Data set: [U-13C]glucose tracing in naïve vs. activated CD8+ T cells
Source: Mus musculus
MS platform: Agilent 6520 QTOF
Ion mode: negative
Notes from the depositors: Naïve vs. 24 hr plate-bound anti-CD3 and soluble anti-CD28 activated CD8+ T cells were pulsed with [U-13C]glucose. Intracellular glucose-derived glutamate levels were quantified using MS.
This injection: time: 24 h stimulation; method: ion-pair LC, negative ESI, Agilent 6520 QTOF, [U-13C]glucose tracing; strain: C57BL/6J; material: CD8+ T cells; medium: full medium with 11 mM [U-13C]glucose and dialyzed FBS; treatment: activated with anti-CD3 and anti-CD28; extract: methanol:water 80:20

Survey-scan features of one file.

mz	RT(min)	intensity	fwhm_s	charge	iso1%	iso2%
1100.604	6.55	2.3e3	1	-	-	-
1029.635	6.55	2.1e3	2	-	-	-
1198.580	6.55	1.8e3	1	-	-	-
1051.615	6.55	1.7e3	2	-	-	-
1089.612	6.55	1.7e3	1	-	-	-
911.348	6.55	1.5e3	1	-	-	-
1160.581	6.55	1.3e3	1	-	-	-
918.674	6.55	1.2e3	2	-	-	-
933.332	6.55	1.2e3	1	-	-	-
886.016	6.55	1.2e3	1	-	-	-
767.735	6.55	4.8e3	1	-	-	-
827.715	6.55	4.7e3	1	-	-	-
887.695	6.55	4.3e3	1	-	-	-
220.049	6.55	3.7e3	2	-	-	-
1007.653	6.55	3.5e3	1	-	-	-
947.673	6.55	3.2e3	1	-	-	-
1078.623	6.55	3.2e3	1	-	-	-
1067.632	6.55	3.0e3	1	-	-	-
944.010	6.55	1.9e3	1	-	-	-
1009.332	6.55	1.7e3	1	-	-	-
1127.609	6.55	1.7e3	1	-	-	-
904.021	6.55	1.7e3	2	-	-	-
1138.600	6.55	1.7e3	2	-	-	-
222.048	6.55	1.6e3	1	-	-	-
1187.590	6.55	1.5e3	1	-	-	-
878.696	6.55	1.5e3	1	-	-	-
458.854	6.55	1.4e3	2	-	-	-
871.364	6.55	1.4e3	1	-	-	-
831.378	6.55	1.4e3	1	-	-	-
951.337	6.55	1.4e3	1	-	-	-
856.711	6.55	1.3e3	1	-	-	-
1149.600	6.55	1.3e3	1	-	-	-
1045.959	6.55	1.2e3	1	-	-	-
998.649	6.55	1.2e3	2	-	-	-
991.323	6.55	1.2e3	1	-	-	-
1176.599	6.55	3.2e3	1	-	-	-
1116.623	6.55	3.0e3	1	-	-	-
277.032	6.55	2.4e3	1	-	-	-
1296.557	6.55	1.9e3	1	-	-	-
1089.303	6.55	1.9e3	1	-	-	-
896.696	6.55	1.9e3	1	-	-	-
889.368	6.55	1.7e3	1	-	-	-
849.383	6.55	1.5e3	1	-	-	-
577.806	6.55	1.3e3	1	-	-	-
1136.610	6.55	1.3e3	1	-	-	-
218.934	6.55	1.3e3	4	-	-	-
338.892	6.55	1.2e3	3	-	-	-
284.057	6.56	1.9e3	1	-	-	-
746.764	6.56	1.6e3	4	-	-	-
626.794	6.56	1.3e3	3	-	-	-
1083.673	6.57	4.9e3	2	-	-	-
1020.025	6.57	4.4e3	1	-	-	-
980.041	6.57	4.3e3	1	-	-	-
1060.017	6.57	4.2e3	1	-	-	-
940.053	6.57	4.2e3	1	-	-	-
832.755	6.57	4.0e3	1	-	-	-
900.064	6.57	3.4e3	1	-	-	-
1132.662	6.57	3.3e3	1	-	-	-
1107.330	6.57	3.1e3	1	-	-	-
1147.317	6.57	2.8e3	1	-	-	-
1252.624	6.57	2.7e3	1	-	-	-
1187.306	6.57	2.7e3	1	-	-	-
1227.293	6.57	2.5e3	1	-	-	-
556.835	6.57	2.3e3	2	-	-	-
712.790	6.57	2.2e3	1	-	-	-
615.815	6.57	2.1e3	2	-	-	-
1092.674	6.57	2.1e3	1	-	-	-
1072.678	6.57	2.0e3	1	-	-	-
1052.685	6.57	1.9e3	1	-	-	-
735.780	6.57	1.8e3	3	-	-	-
966.025	6.57	1.6e3	1	-	-	-
1372.586	6.57	1.5e3	1	-	-	-
1172.652	6.57	1.4e3	1	-	-	-
1419.897	6.57	1.3e3	1	-	-	-
796.762	6.57	1.3e3	1	-	-	-
1107.994	6.57	1.3e3	1	-	-	-
1212.635	6.57	1.3e3	1	-	-	-
860.075	6.57	1.2e3	2	-	-	-
1492.543	6.57	1.2e3	1	-	-	-
1379.916	6.57	1.2e3	1	-	-	-
532.851	6.57	4.3e3	1	-	-	-
652.813	6.57	3.8e3	1	-	-	-
772.776	6.57	3.2e3	1	-	-	-
952.715	6.57	3.2e3	1	-	-	-
972.714	6.57	2.4e3	1	-	-	-
1192.644	6.57	2.2e3	1	-	-	-
932.727	6.57	2.2e3	1	-	-	-
1299.936	6.57	1.4e3	1	-	-	-
178.940	6.57	3.2e3	2	-	-	-
306.079	6.58	1.2e3	4	-	-	-
277.035	6.58	2.4e3	3	-	-	-
290.064	6.58	1.5e3	2	-	-	-
287.060	6.58	1.2e3	2	-	-	-
936.681	6.59	4.8e3	2	1	9	-
248.080	6.59	3.1e3	2	-	-	-
114.027	6.59	2.8e3	3	-	-	-
876.702	6.59	2.5e3	2	-	-	-
1056.644	6.59	2.3e3	3	-	-	-
289.060	6.59	1.5e3	3	-	-	-
250.085	6.59	1.5e3	3	-	-	-
1105.627	6.59	1.4e3	1	-	-	-
636.785	6.59	3.9e3	2	-	-	-
192.023	6.59	3.7e3	1	-	-	-
516.826	6.59	3.5e3	3	-	-	-
756.740	6.59	2.7e3	2	-	-	-
201.071	6.59	2.5e3	2	-	-	-
707.755	6.59	2.1e3	2	-	-	-
446.977	6.59	1.6e3	1	-	-	-
544.955	6.59	1.5e3	2	-	-	-
778.717	6.59	1.3e3	3	-	-	-
358.869	6.59	4.7e3	4	-	-	-
740.727	6.59	3.6e3	4	-	-	-
379.145	6.59	3.4e3	1	-	-	-
647.775	6.59	2.6e3	2	-	-	-
378.138	6.59	2.6e3	2	-	-	-
527.818	6.59	2.3e3	3	-	-	-
222.048	6.59	2.2e3	2	-	-	-
538.809	6.59	2.2e3	1	-	-	-
958.662	6.59	2.0e3	3	-	-	-
767.733	6.59	1.9e3	2	-	-	-
380.851	6.59	1.5e3	4	-	-	-
947.675	6.59	1.3e3	2	-	-	-
827.716	6.59	1.3e3	2	-	-	-
887.695	6.59	1.3e3	2	-	-	-
549.800	6.59	1.3e3	2	-	-	-
838.705	6.60	4.1e3	3	-	-	-
620.768	6.60	4.0e3	4	-	-	-
762.709	6.60	2.2e3	4	-	-	-
179.056	6.60	2.0e3	3	-	-	-
642.749	6.60	1.8e3	4	-	-	-
658.765	6.60	1.8e3	4	-	-	-
380.140	6.60	1.3e3	2	-	-	-
860.686	6.60	2.0e3	4	-	-	-
522.794	6.60	1.8e3	4	-	-	-
134.866	6.61	2.4e3	6	-	-	-
426.856	6.61	2.6e3	4	-	-	-
132.867	6.62	1.8e3	6	-	-	-
396.858	6.62	1.5e3	4	-	-	-
226.979	6.62	1.2e3	2	-	-	-
352.902	6.62	2.8e3	5	-	-	-
274.886	6.62	1.9e3	4	-	-	-
114.991	6.62	1.3e3	6	-	-	-
404.873	6.62	2.8e3	4	-	-	-
156.925	6.63	1.9e3	4	-	-	-
328.880	6.63	1.6e3	4	-	-	-
254.926	6.64	3.7e3	4	-	-	-
306.898	6.64	3.1e3	4	-	-	-
322.913	6.64	1.8e3	4	-	-	-
132.945	6.64	1.6e3	6	-	-	-
113.989	6.64	4.7e3	6	-	-	-
448.839	6.64	1.7e3	4	-	-	-
394.845	6.64	1.6e3	4	-	-	-
470.822	6.64	1.2e3	3	-	-	-
102.957	6.64	1.8e3	4	-	-	-
226.983	6.64	1.2e3	6	-	-	-
299.069	6.65	4.3e3	3	-	-	-
957.971	6.65	2.0e3	5	1	26	-
222.914	6.65	1.3e3	2	-	-	-
180.974	6.65	1.6e3	5	-	-	-
956.976	6.65	1.3e3	5	-	-	-
353.068	6.66	1.6e3	2	-	-	-
361.096	6.66	4.4e3	1	-	-	-
529.911	6.66	1.4e3	2	1	42	-
505.923	6.67	3.3e3	2	1	14	-
289.993	6.67	2.7e3	2	-	-	-
527.903	6.67	2.5e3	2	-	-	-
204.005	6.67	2.0e3	3	-	-	-
179.054	6.67	1.6e3	3	-	-	-
767.819	6.67	1.2e3	2	-	-	-
214.033	6.67	4.6e3	2	1	16	-
407.947	6.67	3.9e3	2	-	-	-
387.970	6.67	3.3e3	2	-	-	-
409.951	6.67	2.0e3	2	-	-	-
389.977	6.67	2.0e3	2	-	-	-
507.931	6.67	1.6e3	2	-	-	-
647.863	6.67	1.6e3	3	-	-	-
201.070	6.67	1.5e3	3	-	-	-
217.040	6.67	1.4e3	2	-	-	-
291.999	6.67	1.3e3	3	-	-	-
625.882	6.67	1.2e3	2	-	-	-
270.017	6.68	4.7e3	2	-	-	-
269.015	6.68	3.6e3	2	-	-	-
192.023	6.68	3.3e3	3	-	-	-
271.021	6.68	2.2e3	2	-	-	-
216.039	6.68	2.1e3	3	-	-	-
345.087	6.68	1.4e3	2	-	-	-
461.035	6.68	1.3e3	2	-	-	-
479.005	6.68	1.2e3	2	-	-	-
339.069	6.68	3.7e3	2	-	-	-
457.021	6.68	2.7e3	2	1	26	-
459.027	6.68	2.4e3	2	1	44	-
435.035	6.68	1.7e3	2	-	-	-
576.981	6.68	1.4e3	2	-	-	-
437.045	6.68	1.2e3	2	-	-	-
439.050	6.68	1.2e3	1	-	-	-
248.038	6.68	4.8e3	2	-	-	-
247.032	6.68	4.6e3	3	-	-	-
337.062	6.68	4.5e3	2	1	25	-
197.039	6.68	4.5e3	2	-	-	-
249.039	6.68	2.8e3	3	-	-	-
322.103	6.68	2.3e3	2	-	-	-
341.076	6.68	2.3e3	2	-	-	-
340.072	6.68	2.0e3	2	-	-	-
168.027	6.68	1.7e3	2	-	-	-
342.079	6.68	1.7e3	2	-	-	-
359.046	6.68	1.3e3	2	-	-	-
394.158	6.68	1.2e3	3	-	-	-
321.101	6.69	4.4e3	2	-	-	-
249.041	6.69	2.4e3	2	-	-	-
687.932	6.69	1.3e3	1	-	-	-
545.995	6.69	3.1e3	1	1	23	58
322.104	6.69	2.8e3	2	-	-	-
567.976	6.69	1.8e3	2	-	-	-
323.106	6.69	1.8e3	2	-	-	-
452.028	6.69	1.6e3	1	-	-	-
665.952	6.69	1.4e3	2	-	-	-
569.981	6.69	1.3e3	1	-	-	-
103.059	6.70	4.9e3	4	-	-	-
448.017	6.70	4.6e3	2	1	22	-
131.047	6.70	3.0e3	5	-	-	-
450.023	6.70	3.0e3	1	1	41	-
105.066	6.70	2.9e3	4	-	-	-
132.049	6.70	2.7e3	4	-	-	-
497.092	6.70	2.3e3	1	-	-	-
499.101	6.70	2.0e3	2	-	-	-
501.107	6.70	1.4e3	1	-	-	-
152.062	6.70	1.2e3	4	-	-	-
332.071	6.70	3.6e3	2	1	35	-
331.068	6.70	3.2e3	2	-	-	-
779.089	6.70	2.1e3	2	1	54	79
133.050	6.70	1.8e3	4	-	-	-
777.083	6.70	1.6e3	2	1	36	-
681.113	6.70	1.9e3	2	1	54	94
679.106	6.70	1.6e3	2	1	44	-
663.141	6.71	3.2e3	3	1	68	-
104.062	6.71	2.7e3	4	-	-	-
757.107	6.71	1.6e3	4	1	59	77
272.088	6.72	3.1e3	3	-	-	-
288.066	6.72	2.0e3	3	-	-	-
290.071	6.72	1.3e3	3	-	-	-
274.095	6.73	1.7e3	3	-	-	-
653.119	6.73	1.5e3	2	1	67	88
406.058	6.74	2.8e3	2	1	37	-
248.036	6.75	4.6e3	2	-	-	-
247.032	6.75	4.5e3	2	-	-	-
408.064	6.75	1.3e3	2	-	-	-
545.994	6.75	4.7e3	2	1	23	69
270.018	6.75	1.8e3	3	-	-	-
448.017	6.76	3.5e3	3	-	-	-
268.011	6.76	3.5e3	3	-	-	-
210.963	6.76	2.8e3	7	-	-	-
665.953	6.76	2.1e3	2	-	-	-
214.034	6.76	1.6e3	3	-	-	-
667.959	6.76	1.5e3	2	-	-	-
192.022	6.76	3.7e3	9	-	-	-
385.965	6.76	2.6e3	3	-	-	-
450.023	6.76	2.3e3	3	1	46	-
567.976	6.76	1.8e3	3	-	-	-
269.014	6.76	1.4e3	3	-	-	-
687.937	6.76	1.4e3	2	-	-	-
569.981	6.76	1.2e3	3	-	-	-
456.846	6.77	2.9e3	6	-	-	-
287.986	6.77	1.9e3	4	-	-	-
214.032	6.77	1.3e3	4	-	-	-
505.928	6.77	1.2e3	2	-	-	-
203.067	6.77	2.6e3	3	-	-	-
387.970	6.77	1.3e3	2	-	-	-
576.803	6.77	2.1e3	6	-	-	-
357.971	6.77	1.7e3	2	-	-	-
239.027	6.77	1.6e3	3	-	-	-
332.073	6.77	1.3e3	2	-	-	-
186.038	6.78	4.5e3	2	1	15	-
287.086	6.78	1.9e3	3	-	-	-
237.025	6.78	1.6e3	2	-	-	-
179.054	6.78	1.5e3	4	-	-	-
74.024	6.78	3.1e3	2	-	-	-
259.091	6.78	2.7e3	2	-	-	-
119.046	6.78	2.2e3	2	-	-	-
696.763	6.78	1.2e3	6	-	-	-
221.052	6.79	2.2e3	4	-	-	-
305.998	6.79	1.3e3	2	-	-	-
154.928	6.79	2.5e3	4	-	-	-
347.930	6.79	2.1e3	3	-	-	-
249.050	6.79	2.0e3	1	-	-	-
467.888	6.79	1.5e3	2	-	-	-
132.868	6.79	1.3e3	4	-	-	-
113.989	6.80	4.7e3	7	-	-	-
198.917	6.81	3.6e3	5	-	-	-
205.990	6.81	2.9e3	2	-	-	-
63.962	6.81	1.8e3	3	-	-	-
124.007	6.81	1.9e3	7	-	-	-
132.945	6.81	1.3e3	5	-	-	-
554.823	6.81	2.2e3	6	-	-	-
283.057	6.82	1.8e3	5	-	-	-
434.863	6.82	4.0e3	6	-	-	-
226.981	6.82	1.6e3	6	-	-	-
232.937	6.82	1.4e3	3	-	-	-
119.036	6.83	1.9e3	2	-	-	-
982.992	6.83	1.3e3	3	-	-	-
134.866	6.83	1.5e3	6	-	-	-
132.867	6.84	1.2e3	3	-	-	-
364.117	6.85	1.6e3	2	-	-	-
273.971	6.85	1.5e3	6	-	-	-
371.948	6.85	3.2e3	6	-	-	-
256.002	6.85	2.2e3	6	-	-	-
373.954	6.85	2.0e3	6	-	-	-
409.016	6.85	2.8e3	5	-	-	-
374.960	6.85	1.4e3	5	-	-	-
312.040	6.85	1.3e3	1	-	-	-
393.930	6.85	1.2e3	5	-	-	-
491.906	6.86	1.3e3	6	-	-	-
407.009	6.86	2.7e3	5	1	40	-
411.021	6.86	2.1e3	5	-	-	-
254.998	6.87	4.4e3	7	-	-	-
410.018	6.87	2.5e3	5	-	-	-
447.085	6.87	1.7e3	4	-	-	-
430.999	6.87	1.6e3	3	-	-	-
428.992	6.87	1.2e3	3	-	-	-
442.066	6.87	1.2e3	4	-	-	-
294.073	6.87	3.0e3	4	-	-	-
313.046	6.87	1.3e3	5	-	-	-
444.076	6.88	2.0e3	4	-	-	-
446.081	6.88	1.9e3	3	-	-	-
448.084	6.88	1.3e3	2	-	-	-
71.014	6.88	1.3e3	3	-	-	-
89.044	6.88	4.9e3	3	-	-	-
91.050	6.88	2.5e3	4	-	-	-
445.079	6.88	1.9e3	4	-	-	-
119.025	6.88	1.7e3	1	-	-	-
309.032	6.88	1.6e3	2	-	-	-
114.018	6.88	4.2e3	4	-	-	-
448.090	6.88	1.7e3	3	-	-	-
116.020	6.89	2.2e3	3	-	-	-
119.030	6.89	1.6e3	4	-	-	-
118.015	6.89	3.3e3	3	-	-	-
312.045	6.89	1.6e3	3	-	-	-
412.026	6.89	1.3e3	4	-	-	-
233.017	6.90	4.0e3	5	-	-	-
275.091	6.90	1.9e3	3	-	-	-
234.020	6.90	2.1e3	5	-	-	-
276.102	6.90	4.7e3	5	-	-	-
267.072	6.90	3.3e3	6	-	-	-
335.130	6.90	3.1e3	7	-	-	-
314.117	6.90	2.0e3	3	-	-	-
263.080	6.90	1.4e3	3	-	-	-
333.122	6.90	1.3e3	6	-	-	-
264.081	6.91	1.2e3	2	-	-	-
324.093	6.91	1.3e3	7	-	-	-
261.072	6.92	3.3e3	3	-	-	-
200.019	6.92	1.9e3	3	-	-	-
134.865	6.92	1.6e3	3	-	-	-
982.990	6.92	1.3e3	3	1	23	-
210.963	6.93	1.9e3	3	-	-	-
269.978	6.93	1.8e3	2	-	-	-
132.867	6.93	1.4e3	2	-	-	-
176.935	6.93	4.9e3	3	-	-	-
218.033	6.93	4.4e3	3	-	-	-
192.058	6.93	2.7e3	1	-	-	-
164.957	6.94	2.4e3	2	-	-	-
233.076	6.94	1.9e3	2	-	-	-
216.017	6.94	1.4e3	3	-	-	-
309.085	6.94	3.0e3	5	-	-	-
392.110	6.94	2.4e3	1	-	-	-
617.133	6.94	2.4e3	1	-	-	-
311.092	6.94	2.3e3	4	-	-	-
477.010	6.94	1.5e3	1	-	-	-
226.980	6.94	1.4e3	2	-	-	-
265.020	6.94	1.2e3	1	-	-	-
305.078	6.95	3.6e3	1	-	-	-
307.077	6.95	3.0e3	6	-	-	-
213.048	6.95	1.6e3	1	-	-	-
456.133	6.95	4.4e3	2	-	-	-
546.181	6.95	3.4e3	8	1	40	40
513.147	6.95	3.3e3	11	-	-	-
759.250	6.95	1.7e3	1	-	-	-
544.175	6.96	4.3e3	10	1	34	-
1158.095	6.97	4.0e3	7	-	-	-
479.187	6.97	2.0e3	8	-	-	-
128.040	6.98	1.3e3	4	-	-	-
547.187	6.98	1.2e3	2	-	-	-
241.092	6.99	1.2e3	5	-	-	-
1159.098	6.99	1.4e3	7	1	48	-
405.142	7.01	3.8e3	5	1	21	-
448.127	7.01	2.7e3	3	1	17	-
500.173	7.03	1.9e3	10	-	-	-
407.094	7.03	1.2e3	3	-	-	-
454.117	7.03	1.2e3	3	1	43	-
106.041	7.04	1.8e3	3	-	-	-
364.116	7.05	1.2e3	4	-	-	-
422.088	7.05	1.2e3	3	-	-	-
427.149	7.05	3.7e3	2	-	-	-
107.045	7.05	3.3e3	3	-	-	-
428.117	7.05	1.6e3	2	-	-	-
74.025	7.05	1.4e3	3	-	-	-
105.038	7.06	3.1e3	3	-	-	-
479.191	7.06	1.4e3	3	-	-	-
411.106	7.06	3.5e3	5	-	-	-
171.005	7.07	2.4e3	6	-	-	-
248.053	7.08	4.7e3	4	-	-	-
250.062	7.08	2.3e3	3	-	-	-
